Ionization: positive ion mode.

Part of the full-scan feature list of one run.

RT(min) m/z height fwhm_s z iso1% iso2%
12.10 102.034 7.1e0 5 - - -
12.11 328.260 1.4e1 6 - - -
12.11 126.965 1.3e1 4 - - -
12.11 178.994 8.3e0 3 - - -
12.12 402.295 9.7e1 7 - - -
12.12 366.325 9.1e1 3 - - -
12.12 486.145 2.5e1 5 - - -
12.12 140.999 2.4e1 5 - - -
12.12 137.958 1.2e1 5 - - -
12.14 371.281 1.1e2 4 - - -
12.14 532.403 2.9e1 3 - - -
12.14 262.232 1.2e1 4 - - -
12.14 479.313 6.9e0 3 - - -
12.14 350.343 1.2e1 3 - - -
12.14 101.505 8.2e0 5 - - -
12.15 498.366 9.8e1 5 - - -
12.15 276.627 9.1e0 4 - - -
12.16 476.290 2.9e1 6 - - -
12.17 514.356 5.1e0 4 - - -
12.19 415.308 1.0e2 4 - - -
12.19 449.293 3.4e1 4 - - -
12.20 141.967 6.5e1 5 - - -
12.20 113.016 2.4e1 11 - - -
12.20 544.341 2.1e1 3 - - -
12.20 157.001 1.3e1 4 - - -
12.21 523.360 1.1e2 3 - - -
12.21 108.962 1.1e1 3 - - -
12.22 518.334 6.4e1 6 - - -
12.22 224.000 2.8e1 5 - - -
12.24 139.993 6.3e1 8 - - -
12.24 361.245 8.1e0 5 - - -
12.26 498.348 6.6e1 4 - - -
12.26 263.240 1.3e1 4 - - -
12.27 405.271 3.1e1 5 - - -
12.28 349.299 3.4e1 7 - - -
12.28 126.969 1.0e1 4 - - -
12.28 153.949 6.4e0 2 - - -
12.29 114.021 9.1e0 7 - - -
12.29 566.560 4.1e0 4 - - -
12.30 112.520 2.7e1 6 - - -
12.30 277.220 2.1e1 4 - - -
12.30 160.978 6.1e0 4 - - -
12.30 356.288 6.1e0 9 - - -
12.31 171.994 8.1e0 5 - - -
12.31 289.652 3.0e0 4 - - -
12.32 184.993 6.2e1 5 - - -
12.32 128.956 2.6e1 6 - - -
12.32 102.508 1.1e1 3 - - -
12.32 108.960 8.1e0 4 - - -
12.32 458.379 5.9e0 5 - - -
12.32 109.105 4.1e0 3 - - -
12.33 149.987 1.2e1 3 - - -
12.34 115.970 3.4e1 6 - - -
12.34 283.230 2.6e1 8 - - -
12.35 159.970 9.5e0 5 - - -
12.35 620.284 8.1e0 4 - - -
12.35 101.009 6.9e0 5 - - -
12.35 101.966 5.4e0 6 - - -
12.35 114.078 8.1e0 4 - - -
12.35 413.276 6.1e0 3 - - -
12.36 597.316 2.8e1 4 - - -
12.36 598.253 9.1e0 3 - - -
12.36 340.343 5.1e0 4 - - -
12.40 100.013 1.9e1 6 - - -
12.41 145.957 2.4e1 12 - - -
12.42 144.997 7.9e0 5 - - -
12.43 579.297 7.2e1 14 - - -
12.43 433.237 5.2e1 10 - - -
12.43 128.947 2.5e1 3 - - -
12.43 283.219 1.4e1 4 - - -
12.43 101.513 1.1e1 4 - - -
12.43 113.529 3.0e0 5 - - -
12.44 141.982 5.8e1 5 - - -
12.44 110.019 4.2e1 28 - - -
12.44 357.285 7.1e0 6 - - -
12.45 184.990 5.6e1 7 - - -
12.45 156.987 1.6e1 5 - - -
12.45 159.978 1.2e1 6 - - -
12.45 469.122 5.1e0 4 - - -
12.45 131.527 3.0e0 5 - - -
12.46 481.320 1.7e1 7 - - -
12.46 517.364 3.4e1 4 - - -
12.46 580.296 2.2e1 4 - - -
12.47 125.980 1.7e1 3 - - -
12.48 100.012 1.8e1 3 - - -
12.49 143.964 5.3e1 8 - - -
12.49 117.973 1.6e1 9 - - -
12.50 518.356 1.3e1 5 - - -
12.50 562.448 8.1e0 5 - - -
12.51 146.979 1.4e1 3 - - -
12.52 523.359 8.2e1 6 1 24 -
12.52 283.230 6.1e0 5 - - -
12.52 144.980 1.2e1 4 - - -
12.52 114.018 8.6e0 11 - - -
12.52 167.990 6.4e0 4 - - -
12.53 113.965 4.4e1 6 - - -
12.53 340.367 1.4e1 5 - - -
12.53 593.656 4.1e0 4 - - -
12.53 174.955 4.1e0 4 - - -
12.54 284.921 1.0e1 5 - - -
12.54 101.014 9.6e0 6 - - -
12.54 539.299 7.2e0 5 - - -
12.55 182.975 5.6e1 4 - - -
12.55 556.447 3.8e1 4 - - -
12.55 153.993 6.1e0 5 - - -
12.56 561.393 3.6e1 6 - - -
12.56 149.027 2.6e1 6 - - -
12.56 108.965 1.6e1 7 - - -
12.56 102.500 5.1e0 3 - - -
12.57 517.376 6.0e1 6 - - -
12.57 139.992 7.6e1 12 - - -
12.58 149.029 3.0e1 9 - - -
12.58 213.907 4.1e0 4 - - -
12.58 144.961 4.1e0 3 - - -
12.59 165.989 3.5e1 6 - - -
12.59 513.415 2.6e1 5 - - -
12.59 101.066 1.7e1 9 - - -
12.60 184.989 5.5e1 8 - - -
12.60 159.971 1.4e1 5 - - -
12.60 256.926 8.1e0 6 - - -
12.63 140.992 4.0e1 4 - - -
12.63 115.969 3.2e1 8 - - -
12.63 113.018 3.1e1 6 - - -
12.63 108.958 1.3e1 6 - - -
12.63 126.973 1.4e1 10 - - -
12.64 154.976 4.5e1 6 - - -
12.64 544.331 7.1e0 3 - - -
12.65 468.395 5.9e1 9 - - -
12.65 125.993 7.5e0 5 - - -
12.65 566.344 6.1e0 3 - - -
12.66 140.997 3.6e1 5 - - -
12.66 241.899 2.5e1 4 - - -
12.68 108.024 9.1e0 9 - - -
12.69 141.969 6.3e1 3 - - -
12.69 100.018 1.1e1 6 - - -
12.70 184.993 5.4e1 5 - - -
12.70 111.522 5.3e1 41 - - -
12.70 100.008 1.9e1 3 - - -
12.70 201.001 4.1e0 4 - - -
12.71 473.350 1.0e2 16 - - -
12.72 527.279 1.3e1 4 - - -
12.72 146.987 6.1e0 5 - - -
12.73 475.334 8.6e0 4 - - -
12.74 158.968 5.2e1 7 - - -
12.74 112.517 3.5e1 13 - - -
12.74 130.967 2.3e1 5 - - -
12.74 117.966 1.7e1 10 - - -
12.74 137.965 1.6e1 5 - - -
12.74 101.065 1.3e1 4 - - -
12.74 102.028 1.0e1 4 - - -
12.74 489.384 3.0e0 5 - - -
12.75 468.388 6.2e1 6 - - -
12.75 223.998 3.1e1 5 - - -
12.75 125.966 1.7e1 7 - - -
12.75 144.992 9.9e0 5 - - -
12.75 100.958 7.1e0 6 - - -
12.76 111.524 5.2e1 3 - - -
12.76 114.076 1.3e1 9 - - -
12.76 101.506 9.1e0 8 - - -
12.77 128.956 2.3e1 7 - - -
12.77 153.000 8.1e0 5 - - -
12.77 155.990 7.1e0 5 - - -
12.77 113.935 6.3e0 3 - - -
12.78 184.990 6.9e1 6 - - -
12.79 108.028 9.1e0 4 - - -
12.79 149.023 5.1e0 4 - - -
12.81 113.016 3.2e1 4 - - -
12.82 141.974 7.4e1 4 - - -
12.82 473.348 7.3e1 4 - - -
12.82 114.071 9.1e0 5 - - -
12.84 184.995 7.5e1 3 - - -
12.85 128.958 1.9e1 3 - - -
12.85 385.299 1.1e2 12 - - -
12.85 111.965 8.1e0 2 - - -
12.86 124.963 1.4e1 5 - - -
12.87 137.967 2.0e1 5 - - -
12.87 196.005 1.6e1 6 - - -
12.88 363.312 4.4e1 11 - - -
12.89 115.970 3.8e1 5 - - -
12.90 155.974 8.1e0 8 - - -
12.90 157.999 4.1e0 5 - - -
12.90 581.572 3.0e0 6 - - -
12.90 374.304 3.0e0 4 - - -
12.91 112.518 3.3e1 5 - - -
12.91 152.000 5.9e0 4 - - -
12.93 108.961 1.2e1 4 - - -
12.93 151.977 1.1e1 10 - - -
12.93 101.019 1.0e1 4 - - -
12.93 181.982 6.1e0 5 - - -
12.93 147.936 3.0e0 4 - - -
12.94 184.988 6.7e1 5 - - -
12.94 101.071 2.2e1 5 - - -
12.94 138.972 1.6e1 6 - - -
12.95 110.018 3.4e1 8 - - -
12.95 165.988 2.9e1 4 - - -
12.95 144.971 8.1e0 8 - - -
12.95 124.952 6.4e0 4 - - -
12.96 183.967 1.0e1 4 - - -
12.96 386.307 2.6e1 7 - - -
12.96 334.315 1.8e1 4 - - -
